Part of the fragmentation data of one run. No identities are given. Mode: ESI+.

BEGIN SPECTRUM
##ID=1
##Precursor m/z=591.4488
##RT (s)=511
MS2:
133.0849|7% 309.2781|100% 310.2836|13%
588.4200|4% 589.3697|22% 589.8809|12%
END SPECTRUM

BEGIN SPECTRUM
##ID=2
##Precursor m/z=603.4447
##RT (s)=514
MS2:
80.9474|1% 309.2805|1% 600.4112|1%
601.4391|1% 603.4453|100%
END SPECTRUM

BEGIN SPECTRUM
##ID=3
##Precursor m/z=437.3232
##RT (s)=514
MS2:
435.3084|50% 437.3227|100%
END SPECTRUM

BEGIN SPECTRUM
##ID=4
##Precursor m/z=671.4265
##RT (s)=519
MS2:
227.1966|8% 307.2607|5% 311.2912|13%
354.0743|8% 629.1936|5% 668.3981|7%
671.4273|100%
END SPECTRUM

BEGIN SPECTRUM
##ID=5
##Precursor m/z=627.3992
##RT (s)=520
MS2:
80.9461|1% 117.0878|1% 133.0830|2%
188.1014|1% 311.2910|6% 312.2939|1%
541.0083|1% 542.0087|1% 543.0121|1%
560.0328|1% 607.7096|1% 624.0333|19%
624.6195|1% 625.0378|2% 625.4070|1%
627.3992|100%
END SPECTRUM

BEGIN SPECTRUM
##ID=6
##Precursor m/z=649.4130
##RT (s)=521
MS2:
161.1233|5% 307.2679|8% 311.2900|6%
615.4256|37% 616.4230|6% 646.3917|5%
646.4631|11% 647.4582|6% 649.4104|100%
END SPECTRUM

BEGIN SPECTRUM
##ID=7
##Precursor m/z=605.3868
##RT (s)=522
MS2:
89.0606|1% 177.1086|1% 311.2940|9%
312.3017|2% 603.4345|1% 605.3867|100%
END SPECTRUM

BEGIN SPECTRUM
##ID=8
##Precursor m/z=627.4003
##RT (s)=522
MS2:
80.9455|5% 311.2931|13% 478.0088|5%
542.0093|6% 623.9694|5% 624.0323|100%
624.3972|7% 625.0347|14% 625.3016|5%
625.3950|9% 627.3995|39%
END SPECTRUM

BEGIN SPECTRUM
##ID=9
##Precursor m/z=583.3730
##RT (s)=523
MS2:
89.0598|1% 177.1103|1% 311.2931|10%
312.2982|2% 333.1898|1% 441.2478|1%
558.0172|2% 583.3732|100%
END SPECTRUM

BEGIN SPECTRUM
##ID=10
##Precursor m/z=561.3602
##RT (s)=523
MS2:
89.0598|1% 133.0866|1% 184.8856|1%
311.2928|11% 312.2963|3% 559.1280|1%
561.3596|100%
END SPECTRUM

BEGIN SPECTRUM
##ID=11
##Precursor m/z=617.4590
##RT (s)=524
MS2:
248.9765|2% 267.9398|2% 269.9325|3%
274.9297|3% 289.9427|5% 309.9511|2%
311.9436|3% 329.9564|3% 331.9524|6%
337.3060|3% 351.9618|4% 353.9568|2%
371.9690|3% 391.9738|2% 393.9683|11%
411.9745|2% 413.9757|8% 415.9718|7%
416.9540|3% 455.9876|13% 457.9849|2%
475.9916|13% 477.9895|21% 478.9747|2%
540.0048|59% 558.0147|22% 561.3638|2%
617.4602|100%
END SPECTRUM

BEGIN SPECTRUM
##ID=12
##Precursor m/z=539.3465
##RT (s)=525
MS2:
89.0603|1% 256.2631|2% 282.2799|1%
283.2625|1% 284.2920|1% 311.2934|15%
312.2955|3% 537.3767|1% 539.3467|100%
END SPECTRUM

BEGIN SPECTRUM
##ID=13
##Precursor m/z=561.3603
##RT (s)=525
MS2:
184.8875|2% 311.2915|9% 312.2953|2%
559.1277|4% 559.3746|2% 559.5255|2%
561.3600|100%
END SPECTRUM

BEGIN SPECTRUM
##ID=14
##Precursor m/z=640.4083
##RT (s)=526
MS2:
97.0996|4% 133.0854|4% 184.8872|5%
227.2005|9% 228.2012|8% 283.2626|11%
311.2953|6% 337.3088|5% 517.8361|5%
640.4062|100%
END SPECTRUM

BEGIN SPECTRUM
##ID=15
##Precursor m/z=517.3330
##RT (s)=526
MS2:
184.8854|1% 311.2932|12% 312.2956|3%
377.2132|1% 517.3325|100%
END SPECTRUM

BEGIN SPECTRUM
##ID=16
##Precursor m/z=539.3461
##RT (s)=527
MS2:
184.8851|3% 256.2605|10% 266.9955|3%
282.2815|5% 283.2643|7% 284.2953|6%
284.8118|3% 311.2915|18% 312.2941|3%
355.0652|4% 539.3447|100%
END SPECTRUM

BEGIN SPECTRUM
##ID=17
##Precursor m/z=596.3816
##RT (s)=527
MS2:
123.1134|1% 133.0876|1% 163.1482|1%
283.2599|1% 307.2622|1% 311.2922|1%
312.3241|1% 337.3093|5% 338.3102|1%
517.3471|1% 593.3683|1% 594.5898|1%
596.3793|100%
END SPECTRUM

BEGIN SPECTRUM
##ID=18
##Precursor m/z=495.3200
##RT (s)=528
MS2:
80.9457|4% 184.8848|1% 242.8443|2%
311.2931|11% 312.2881|3% 354.0730|2%
451.3002|1% 492.3063|1% 493.3427|2%
495.3187|100%
END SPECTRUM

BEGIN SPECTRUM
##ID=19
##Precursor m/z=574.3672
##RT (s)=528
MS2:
89.0591|1% 337.3084|6% 338.3153|1%
437.1817|1% 572.0300|1% 574.3662|100%
END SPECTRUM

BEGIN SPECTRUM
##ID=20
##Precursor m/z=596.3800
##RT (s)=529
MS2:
82.9424|12% 83.0867|13% 103.0749|13%
184.8868|21% 227.1966|25% 283.2626|49%
306.2055|12% 307.2598|30% 337.3041|17%
338.3419|12% 594.5821|16% 596.3804|100%
END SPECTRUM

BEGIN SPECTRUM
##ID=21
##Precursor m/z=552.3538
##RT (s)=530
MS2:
133.0835|1% 227.1998|1% 337.3074|5%
338.3118|1% 437.2367|1% 525.2888|1%
550.6238|3% 552.3527|100%
END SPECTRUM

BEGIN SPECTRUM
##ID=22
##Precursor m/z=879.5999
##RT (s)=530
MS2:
311.2946|1% 312.2954|1% 879.5997|100%
END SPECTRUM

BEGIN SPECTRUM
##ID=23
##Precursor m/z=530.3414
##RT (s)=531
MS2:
89.0582|1% 109.1026|1% 184.8884|1%
196.0836|1% 337.3060|4% 338.3126|1%
530.3402|100%
END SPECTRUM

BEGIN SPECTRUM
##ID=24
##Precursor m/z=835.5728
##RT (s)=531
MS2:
311.2928|1% 312.2953|1% 833.5568|3%
835.5727|100%
END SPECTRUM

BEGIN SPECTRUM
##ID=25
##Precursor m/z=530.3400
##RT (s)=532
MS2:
133.0823|1% 177.1060|1% 184.8882|2%
275.2722|2% 337.3054|5% 338.3081|1%
481.2602|1% 530.3392|100%
END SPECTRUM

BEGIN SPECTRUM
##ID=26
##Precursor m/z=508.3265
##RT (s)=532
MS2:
89.0586|1% 228.2281|1% 242.8441|1%
256.2667|2% 283.2630|3% 337.3078|4%
338.3065|1% 508.3260|100%
END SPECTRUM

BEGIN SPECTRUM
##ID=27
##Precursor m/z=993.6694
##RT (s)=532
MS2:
337.3033|1% 338.3101|1% 791.5439|1%
792.5489|1% 835.5756|4% 836.5774|1%
993.6672|100%
END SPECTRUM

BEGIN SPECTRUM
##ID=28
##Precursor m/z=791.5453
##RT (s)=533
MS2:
312.2964|1% 789.5288|6% 791.5457|100%
END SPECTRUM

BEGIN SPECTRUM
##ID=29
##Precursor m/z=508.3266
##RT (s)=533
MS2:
184.8822|6% 256.2637|10% 283.2645|6%
508.3253|100%
END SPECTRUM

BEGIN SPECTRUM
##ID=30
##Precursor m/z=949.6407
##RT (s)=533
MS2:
337.3072|1% 338.3108|1% 791.5461|2%
792.5450|1% 949.6400|100%
END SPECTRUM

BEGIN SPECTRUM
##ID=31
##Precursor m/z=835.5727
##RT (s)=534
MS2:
89.0567|4% 95.0844|2% 133.0845|3%
177.1093|2% 227.1972|3% 306.2074|2%
307.2595|8% 308.2632|2% 337.3052|8%
747.4673|2% 747.5265|7% 748.5146|3%
753.0028|3% 779.1489|3% 793.8218|2%
832.5259|2% 833.5582|5% 835.5731|100%
END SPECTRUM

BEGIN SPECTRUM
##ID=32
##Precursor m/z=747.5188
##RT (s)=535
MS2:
745.5035|2% 747.5190|100%
END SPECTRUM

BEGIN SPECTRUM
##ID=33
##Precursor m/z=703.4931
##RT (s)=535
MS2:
703.4930|100%
END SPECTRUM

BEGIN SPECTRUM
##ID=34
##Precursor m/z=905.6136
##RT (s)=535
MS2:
338.3117|1% 747.5154|1% 905.6135|100%
END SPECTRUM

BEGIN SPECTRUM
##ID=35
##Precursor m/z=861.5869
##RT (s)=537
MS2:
307.2590|1% 337.3062|1% 338.3137|1%
861.5864|100%
END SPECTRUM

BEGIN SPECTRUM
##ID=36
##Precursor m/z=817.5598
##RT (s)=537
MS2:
817.5602|100%
END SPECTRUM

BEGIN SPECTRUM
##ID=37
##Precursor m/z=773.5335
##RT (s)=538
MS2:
307.2586|1% 773.5333|100%
END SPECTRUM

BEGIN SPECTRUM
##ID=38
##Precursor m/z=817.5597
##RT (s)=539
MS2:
87.0421|1% 133.0803|1% 239.1421|1%
307.2579|3% 308.2640|1% 337.3094|1%
686.4540|1% 752.9883|1% 813.8399|1%
814.5066|1% 815.5327|1% 817.5599|100%
END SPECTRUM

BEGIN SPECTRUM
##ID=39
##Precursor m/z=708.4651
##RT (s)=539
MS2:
69.0675|2% 89.0573|4% 109.0985|2%
133.0835|5% 177.1085|1% 190.8975|1%
285.8084|1% 307.2602|13% 308.2649|3%
337.2686|4% 337.3063|100% 338.3098|28%
339.3069|5% 705.4323|3% 705.5063|2%
705.9210|2% 706.4541|2% 708.4628|59%
END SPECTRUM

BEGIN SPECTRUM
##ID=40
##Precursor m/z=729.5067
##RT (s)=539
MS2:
307.2610|1% 729.5065|100%
END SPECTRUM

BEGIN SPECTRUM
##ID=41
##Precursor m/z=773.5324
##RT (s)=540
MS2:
87.0433|1% 245.2214|1% 283.1718|1%
307.2615|2% 308.2576|1% 338.3105|1%
686.4476|1% 686.9664|1% 742.4671|1%
773.5325|100%
END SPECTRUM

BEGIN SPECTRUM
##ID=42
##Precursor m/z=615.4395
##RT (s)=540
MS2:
227.1963|4% 268.9956|3% 283.0506|4%
286.0010|5% 307.2531|6% 308.2632|4%
335.2150|7% 355.0602|3% 356.0679|6%
357.0592|3% 372.0963|3% 612.0554|5%
612.3907|11% 613.3586|4% 613.4160|4%
613.4575|4% 615.4388|100%
END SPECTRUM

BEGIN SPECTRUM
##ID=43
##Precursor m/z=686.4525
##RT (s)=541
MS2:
307.2575|100%
END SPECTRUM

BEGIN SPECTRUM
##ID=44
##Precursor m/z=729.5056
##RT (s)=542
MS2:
133.0819|5% 263.2331|5% 307.2570|15%
685.4227|4% 686.4290|5% 727.4364|4%
729.5033|100%
END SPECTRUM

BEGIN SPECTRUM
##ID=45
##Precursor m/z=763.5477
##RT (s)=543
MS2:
89.0579|3% 133.0789|1% 177.1087|1%
307.2604|4% 308.2654|2% 309.2752|1%
710.0998|1% 710.4335|1% 730.4713|1%
761.5205|2% 763.5478|100%
END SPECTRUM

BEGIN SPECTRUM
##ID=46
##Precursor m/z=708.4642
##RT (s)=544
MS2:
89.0556|4% 133.0821|3% 184.8818|2%
227.1942|3% 307.2593|11% 308.2632|4%
337.3048|3% 705.4269|2% 705.9396|2%
706.4471|2% 708.4637|100%
END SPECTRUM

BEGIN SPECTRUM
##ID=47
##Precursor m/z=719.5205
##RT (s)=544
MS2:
89.0574|1% 133.0831|1% 227.1946|1%
307.2593|3% 686.9552|1% 715.9445|1%
717.4889|1% 719.5206|100%
END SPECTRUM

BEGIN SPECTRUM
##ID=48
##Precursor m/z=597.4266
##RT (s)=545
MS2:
95.0819|4% 283.2634|5% 307.2581|20%
311.2914|8% 312.3243|8% 597.4291|100%
END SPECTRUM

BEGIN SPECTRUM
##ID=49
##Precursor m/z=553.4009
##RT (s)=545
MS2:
184.8848|1% 227.2020|2% 355.0596|1%
550.6223|13% 551.6222|7% 553.4011|100%
END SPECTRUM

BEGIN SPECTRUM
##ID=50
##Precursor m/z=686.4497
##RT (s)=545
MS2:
133.0841|6% 151.0912|3% 227.1964|7%
307.2571|16% 308.2639|3% 684.4470|4%
686.4542|100%
END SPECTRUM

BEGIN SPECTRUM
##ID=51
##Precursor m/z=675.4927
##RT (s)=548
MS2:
87.0408|1% 89.0589|2% 133.0846|2%
134.0865|2% 163.1424|1% 184.8853|2%
190.8991|1% 227.1958|3% 284.8069|1%
307.2567|4% 342.7643|2% 673.4678|4%
675.4930|100%
END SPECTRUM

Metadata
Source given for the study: Marine Sediment
Mass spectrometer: impact
Study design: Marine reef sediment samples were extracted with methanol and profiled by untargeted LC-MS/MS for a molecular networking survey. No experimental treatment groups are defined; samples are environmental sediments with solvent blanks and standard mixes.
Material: marine reef sediment
Method: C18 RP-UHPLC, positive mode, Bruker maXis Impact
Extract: 50% methanol
Project: SEED Sediment Samples Dec 2018
Tags: Marine Sediment, Reef, Soil
MassIVE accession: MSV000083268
